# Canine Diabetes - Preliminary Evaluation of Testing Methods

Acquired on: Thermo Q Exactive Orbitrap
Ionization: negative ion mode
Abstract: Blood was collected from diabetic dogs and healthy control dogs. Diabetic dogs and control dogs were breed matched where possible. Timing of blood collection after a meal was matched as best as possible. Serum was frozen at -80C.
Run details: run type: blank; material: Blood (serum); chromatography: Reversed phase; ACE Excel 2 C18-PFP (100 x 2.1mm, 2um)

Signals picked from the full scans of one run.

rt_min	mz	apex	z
7.71	290.1338	1.4e5	1
7.71	127.0401	4.0e4	-
7.73	154.9283	3.1e4	-
7.78	233.1029	3.2e4	-
7.80	131.0714	1.1e5	-
7.80	316.0992	4.7e4	1
7.83	201.0768	7.3e4	-
7.83	203.0562	5.2e4	-
7.84	203.0925	4.7e4	-
7.85	181.0481	6.1e4	-
7.88	164.8361	1.0e5	-
7.88	154.8986	5.2e4	-
7.88	158.0822	4.3e4	-
7.88	234.9115	3.5e4	-
7.90	125.0609	3.8e4	-
7.90	169.0507	4.9e4	-
7.92	252.1068	1.9e5	1
7.92	137.0244	1.1e5	-
7.93	178.0510	3.1e4	-
7.94	127.0765	7.7e4	-
7.94	171.0664	6.3e4	-
7.96	108.0454	7.7e4	-
7.97	136.0404	1.4e5	-
7.97	359.0983	5.6e4	1
7.97	92.0250	8.8e4	-
7.97	250.0912	5.5e4	1
7.97	349.0694	4.8e4	1
7.99	232.9145	1.0e5	-
8.00	246.0962	3.5e4	-
8.02	215.0923	5.1e4	-
8.03	159.0663	1.8e5	1
8.03	92.0250	9.0e4	-
8.05	121.0296	2.6e5	-
8.05	233.0066	6.6e4	-
8.06	168.1451	3.5e4	-
8.07	92.0250	9.2e4	-
8.08	93.0075	7.8e4	-
8.09	119.9470	1.2e5	-
8.09	197.9631	8.3e4	-
8.10	158.0822	1.0e5	-
8.10	164.1023	1.0e5	-
8.10	332.0950	8.0e4	1
8.10	437.2100	7.8e4	1
8.10	72.9925	7.1e4	-
8.10	230.9557	6.7e4	-
8.10	121.9441	4.5e4	-
8.10	344.0473	4.2e4	-
8.10	256.0748	3.6e4	-
8.11	348.0590	1.8e5	1
8.11	354.0760	1.4e5	1
8.11	217.0950	1.1e5	-
8.11	254.0781	1.1e5	-
8.11	215.0825	9.1e4	1
8.11	416.0467	6.6e4	1
8.11	364.0316	5.9e4	1
8.11	276.0601	4.4e4	-
8.11	239.0551	4.0e4	-
8.11	87.0084	2.3e5	1
8.11	129.9758	1.2e5	-
8.11	171.0663	9.4e4	1
8.11	127.0765	8.6e4	-
8.11	203.0925	5.7e4	-
8.11	169.0740	3.5e4	-
8.12	170.9443	8.2e4	-
8.12	92.0249	9.5e4	-
8.14	215.0923	1.3e5	1
8.14	255.0873	3.1e4	-
8.14	372.9012	4.8e4	-
8.17	92.0249	8.5e4	-
8.17	233.0066	6.6e4	-
8.17	72.9925	5.6e4	-
8.18	226.9275	4.3e4	-
8.19	185.0277	1.4e5	1
8.19	294.1174	4.7e4	-
8.19	264.1068	6.8e4	1
8.19	156.8954	3.9e4	-
8.20	104.9537	1.8e5	-
8.20	92.0250	9.5e4	-
8.21	215.0923	8.3e4	1
8.23	162.0196	5.9e4	-
8.23	254.1009	3.2e4	-
8.23	168.1451	5.8e4	-
8.24	232.1169	2.5e5	1
8.24	300.1045	3.3e4	-
8.25	145.0870	9.1e4	-
8.25	229.1080	4.0e4	-
8.26	164.1023	1.4e5	-
8.26	164.9569	1.2e5	-
8.29	255.0871	4.1e4	-
8.30	92.0250	8.2e4	1
8.31	257.1030	3.7e4	-
8.31	185.0280	3.5e4	-
8.32	92.0250	9.2e4	-
8.33	98.0245	7.5e4	-
8.33	247.1186	1.6e5	1
8.34	378.9182	5.2e4	-
8.34	98.0245	7.4e4	-
8.35	213.9638	1.6e5	1
8.36	487.3058	5.6e4	1
8.36	232.1169	6.2e4	1
8.37	304.9139	1.5e5	-
8.37	128.9597	4.2e4	-
8.37	300.9020	3.9e4	-
8.38	159.0664	6.2e4	1
8.38	316.9474	5.8e4	-
8.38	317.1240	3.5e4	-
8.40	310.9309	1.3e5	-
8.40	215.0923	4.0e4	-
8.41	185.0819	4.7e4	1
8.42	94.9247	4.2e4	-
8.42	217.1081	3.8e4	-
8.42	176.9520	3.9e4	-
8.42	294.8850	3.1e4	-
8.43	93.0075	7.7e4	-
8.43	136.9098	5.2e4	-
8.43	188.9331	3.8e4	-
8.44	92.0250	1.1e5	-
8.44	365.1372	3.6e4	1
8.45	187.0975	5.9e4	-
8.45	243.9467	3.3e4	-
8.46	320.8862	5.1e4	-
8.49	146.9661	8.8e4	-
8.49	481.2650	4.9e4	1
8.49	147.0327	3.4e4	-
8.49	170.8709	2.2e5	-
8.49	172.8678	1.4e5	-
8.49	126.8810	1.2e5	-
8.49	128.8781	6.8e4	-
8.49	154.9742	6.6e4	-
8.49	471.2373	4.2e4	-
8.50	158.8467	9.5e4	-
8.50	71.0127	8.0e4	-
8.50	161.8424	3.9e4	-
8.50	163.8394	3.6e4	-
8.50	93.0075	8.8e4	-
8.50	146.0247	3.8e4	-
8.51	390.0386	6.8e4	-
8.51	247.9057	5.3e4	-
8.51	531.1177	5.1e4	-
8.51	352.0407	5.0e4	-
8.51	332.0081	7.8e4	-
8.51	330.0587	5.7e4	-
8.51	73.0650	3.5e4	-
8.51	314.0208	3.4e4	-
8.51	90.9799	3.3e4	-
8.51	71.0130	1.9e5	-
8.51	509.1356	1.8e5	1
8.51	344.0589	1.4e5	-
8.51	549.1247	1.1e5	1
8.51	525.1010	9.4e4	-
8.51	241.9615	9.1e4	-
8.51	742.2261	8.7e4	1
8.51	503.1199	8.6e4	1
8.51	465.1721	5.7e4	-
8.51	452.0096	5.5e4	-
8.51	758.1906	4.5e4	-
8.51	159.0068	4.4e4	-
8.51	445.9923	3.8e4	-
8.52	257.9340	2.0e5	-
8.52	362.0405	1.8e5	1
8.52	292.0374	1.4e5	-
8.52	231.7132	9.0e4	-
8.52	736.2077	7.6e4	1
8.52	306.0067	6.0e4	-
8.52	132.0301	5.0e4	-
8.52	317.0602	3.9e4	-
8.52	352.0120	3.9e4	-
8.52	357.9541	3.4e4	-
8.52	384.0224	2.3e5	1
8.52	323.0559	5.7e4	-
8.52	399.9950	4.2e4	-
8.52	312.0236	7.8e4	-
8.53	158.8467	1.0e5	-
8.53	187.8609	4.7e4	-
8.53	166.8329	4.6e4	-
8.53	373.9930	3.3e4	-
8.53	170.8708	2.2e5	-
8.53	126.8811	1.4e5	-
8.53	172.8679	1.3e5	-
8.53	170.8334	1.0e5	-
8.53	128.8782	7.0e4	-
8.53	172.8304	6.2e4	-
8.53	168.8361	6.1e4	-
8.53	361.2232	1.4e5	-
8.53	182.8963	3.8e4	-
8.54	167.0350	4.4e4	-
8.54	103.0147	4.2e4	-
8.55	89.0240	1.1e5	-
8.55	92.9745	3.7e4	-
8.56	257.0342	9.9e4	1
8.56	263.0511	6.0e4	1
8.56	329.1604	3.6e4	-
8.56	365.1371	3.3e4	1
8.56	98.0244	7.0e4	-
8.56	325.0216	3.8e4	-
8.60	317.1239	5.6e4	-
8.60	307.0952	4.7e4	1
8.61	84.9903	3.6e4	-
8.62	187.0975	5.6e4	-
8.62	175.0974	8.7e4	1
8.62	154.8986	5.2e4	-
8.63	277.0328	3.6e4	-
8.63	172.9414	3.5e4	-
8.64	361.2231	2.6e5	1
8.64	92.9276	1.3e5	-
8.64	94.9247	8.6e4	-
8.64	372.9013	4.9e4	-
8.64	90.9803	3.1e4	-
8.65	229.1080	3.4e4	-
8.66	98.0244	6.4e4	-
8.66	187.0070	1.3e5	1
8.66	198.0866	1.0e5	-
8.66	192.0666	3.9e4	-
8.67	92.0250	1.1e5	-
8.68	213.0767	3.1e4	-
8.68	226.9276	4.1e4	-
8.68	449.1679	4.0e4	1
8.71	98.0245	6.6e4	-
8.71	429.2105	4.9e4	1
8.72	145.0870	4.0e4	-
8.72	217.1080	9.3e4	1
8.72	93.0075	7.6e4	-
8.72	239.0917	3.9e4	-
8.73	261.1342	7.5e4	1
8.73	293.0796	5.0e4	1
8.73	257.1030	4.2e4	-
8.75	89.0241	1.2e5	-
8.75	182.9885	2.4e5	-
8.75	239.0536	6.1e4	1
8.75	481.2653	5.9e4	1
8.75	127.0765	5.5e4	-
8.77	206.0821	3.0e5	1
8.77	347.1346	5.8e4	-
8.78	93.0075	8.5e4	-
8.79	228.9938	6.9e4	-
8.80	136.9324	3.3e4	-
8.81	166.9243	1.9e5	-
8.81	94.9247	4.3e4	-
8.82	284.0117	3.5e4	-
8.82	286.0097	3.1e4	-
8.82	158.9786	1.9e5	-
8.82	347.1347	6.8e4	1
8.82	305.1605	5.6e4	1
8.82	157.0870	4.9e4	-
8.82	156.8954	3.6e4	-
8.83	185.0819	3.7e4	-
8.84	90.9802	3.2e4	-
8.84	198.0866	1.2e5	-
8.84	300.9020	4.2e4	-
8.85	92.9276	7.0e4	-
8.85	94.9247	4.8e4	-
8.86	200.1291	1.3e5	1
8.86	207.0120	1.3e5	1
8.87	201.0768	5.2e4	-
8.87	201.1132	8.6e4	1
8.87	259.1185	4.9e4	1
8.88	93.0074	8.2e4	-
8.88	98.0245	6.3e4	-
8.88	92.9276	6.8e4	-
8.88	329.1220	3.6e4	-
8.89	75.0082	5.0e4	-
8.91	162.0197	2.8e5	1
8.92	317.1605	4.1e4	1
8.92	361.2232	2.2e5	1
8.93	90.9803	3.1e4	-
8.94	179.0348	3.4e4	-
8.95	92.9276	5.9e4	-
8.96	378.9183	5.4e4	-
8.97	232.9146	1.0e5	-
8.97	259.1185	3.8e4	1
8.98	335.1248	1.5e5	1
8.99	229.1080	4.5e4	-
9.00	231.1236	8.3e4	1
9.01	429.2106	5.8e4	1
9.02	241.0387	4.1e4	1
9.02	277.0154	3.7e4	-
9.02	173.0820	1.0e5	1
9.03	98.0244	6.0e4	-
9.03	160.9762	3.2e4	-
9.03	317.1606	3.2e4	-
9.03	320.8862	5.5e4	-
9.04	93.0075	7.7e4	-
9.05	226.9660	3.4e4	-
9.07	98.0245	6.0e4	-
9.07	199.0975	1.0e5	1
9.07	93.0075	8.4e4	-
9.08	92.0250	1.2e5	-
9.08	92.9276	6.3e4	-
9.12	310.9309	1.4e5	-
9.12	149.0243	6.5e4	-
9.13	93.0075	8.0e4	-
9.14	94.9247	4.2e4	-
9.14	234.0963	3.9e4	1
9.14	463.2550	3.4e4	1
9.14	305.1604	3.4e4	-
9.16	335.1250	9.1e4	1
9.17	93.0075	8.2e4	-
9.17	164.0355	7.3e4	-
9.18	241.1081	9.1e4	1
9.19	387.1172	8.8e4	1
9.19	365.1356	3.8e4	-
9.19	333.1095	3.3e4	-
9.20	252.1366	5.5e4	-
9.21	243.1236	1.7e5	1
9.22	119.9470	1.3e5	-
9.22	98.0245	5.9e4	-
9.22	253.1444	3.5e4	1
9.22	277.0667	1.1e5	1
9.22	339.0372	6.1e4	-
9.22	125.0972	4.6e4	-
9.22	245.0561	3.7e4	-
9.23	271.0499	2.0e5	1
9.23	146.9661	1.0e5	-
9.23	92.9276	6.3e4	-
9.23	223.0740	4.3e4	-
9.23	287.0222	3.9e4	-
9.23	261.0209	3.2e4	-
9.23	347.1244	1.3e5	1
9.23	393.1306	3.5e4	-
9.23	90.9800	3.1e4	-
9.23	121.9441	4.1e4	-
9.24	361.1394	4.4e4	1
9.25	159.1026	5.1e4	-
9.25	93.0075	8.7e4	-
9.25	163.1161	3.9e4	-
9.26	175.9594	1.7e5	-
9.28	145.0870	1.3e5	1
9.29	170.9443	8.3e4	-
9.29	229.1081	3.1e4	-
9.30	179.0348	3.8e4	-
9.30	234.9115	3.7e4	-
9.32	93.0075	7.9e4	-
9.32	259.1185	9.7e4	1
9.32	243.9467	3.6e4	-
9.32	178.9489	1.2e5	-
9.33	90.9801	3.4e4	-
9.35	93.0075	8.3e4	-
9.35	98.0244	5.5e4	-
9.37	243.1236	8.3e4	1
9.37	345.2281	3.6e4	1
9.37	199.0975	7.1e4	1
9.37	98.0245	5.7e4	-
9.38	93.0075	8.4e4	-
9.38	92.9276	6.1e4	-
9.42	275.1501	3.5e4	-
9.43	215.0923	3.6e4	-
9.43	345.2286	3.6e4	-
9.44	93.0075	8.2e4	-
9.46	169.0871	5.5e4	1
9.47	93.0075	8.2e4	-
9.49	258.9157	7.7e4	-
9.50	343.2124	2.7e5	1
9.50	227.0925	1.8e5	1
9.50	257.1029	4.6e4	-
9.51	93.0075	8.0e4	-
9.52	319.1297	7.3e4	1
9.52	144.9432	3.2e4	-
9.53	122.0362	8.7e4	-
9.53	136.0517	7.3e4	-
9.53	221.0818	6.8e4	1
9.53	107.0361	5.9e4	-
9.53	163.0625	4.4e4	-
9.53	134.0361	4.3e4	-
9.53	148.0516	3.7e4	-
9.53	152.0466	3.3e4	-
9.54	88.9877	2.8e5	-
9.54	197.9631	9.6e4	-
9.54	201.1132	5.7e4	1
9.56	93.0075	8.3e4	-
9.58	243.1236	1.1e5	1
9.61	403.1622	1.3e5	1
9.61	375.1661	3.9e4	1
9.62	248.9603	1.9e5	-
9.63	249.0321	9.2e4	1
9.63	129.9758	1.5e5	-
9.64	343.2125	1.2e5	1
9.64	273.1343	3.9e4	1
9.64	130.9656	3.1e4	-
9.66	92.9276	6.1e4	-
9.68	199.0975	6.1e4	1
9.68	109.0407	1.4e5	1
9.68	122.0361	8.6e4	-
9.68	136.0517	7.8e4	-
9.68	107.0361	7.2e4	-
9.68	98.0245	5.8e4	-
9.68	163.0625	5.2e4	-
9.68	152.0466	4.4e4	-
9.68	148.0516	4.3e4	-
9.68	140.0465	3.9e4	-
9.68	108.0202	3.8e4	-
9.68	121.0520	3.5e4	-
9.69	93.0074	8.9e4	-
9.69	167.1294	1.2e5	-
9.70	159.1026	1.8e5	1
9.70	237.1132	1.6e5	1
9.71	189.1132	7.4e4	-
9.72	171.1027	7.7e4	-
9.72	93.0074	7.8e4	-
9.73	257.1394	6.5e4	1
9.73	144.0455	6.2e4	-
